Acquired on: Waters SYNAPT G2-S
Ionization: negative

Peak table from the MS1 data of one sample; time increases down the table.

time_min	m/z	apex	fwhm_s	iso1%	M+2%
0.11	194.905	1.8e2	7	-	-
0.16	456.809	1.3e2	9	-	-
0.16	179.882	1.1e2	10	-	-
0.17	246.865	2.3e2	8	-	-
0.17	219.848	1.6e2	6	-	-
0.19	309.872	1.6e2	12	-	-
0.19	243.879	7.7e1	11	-	-
0.19	164.934	6.8e1	9	-	-
0.24	365.810	1.8e2	16	-	-
0.24	146.937	1.1e2	17	-	-
0.24	213.887	9.2e1	9	-	-
0.24	592.725	7.8e1	7	-	-
0.27	255.820	1.2e2	11	-	-
0.27	320.939	1.1e2	4	-	-
0.27	256.852	8.3e1	6	-	-
0.27	390.831	7.6e1	13	-	-
0.27	118.942	7.3e1	5	-	-
0.31	134.894	1.2e2	4	-	-
0.32	304.911	1.4e2	15	-	-
0.32	271.836	1.2e2	8	-	-
0.34	111.009	1.2e2	10	-	-
0.34	151.887	1.2e2	24	-	-
0.36	332.857	8.7e1	9	-	-
0.36	206.975	6.5e1	10	-	-
0.37	257.818	1.4e2	13	-	-
0.37	287.831	1.3e2	9	-	-
0.37	389.767	1.2e2	13	-	-
0.37	153.902	7.5e1	11	-	-
0.37	456.808	7.3e1	6	-	-
0.40	178.051	1.2e2	31	-	-
0.40	313.063	1.1e2	11	-	-
0.44	315.828	1.4e2	16	-	-
0.44	389.774	1.4e2	7	-	-
0.45	204.982	1.5e2	13	-	-
0.45	243.881	9.7e1	8	-	-
0.47	197.893	2.1e2	17	-	-
0.47	242.943	1.8e2	5	-	-
0.47	256.852	1.6e2	10	-	-
0.49	218.904	1.4e2	22	-	-
0.49	204.967	7.7e1	15	-	-
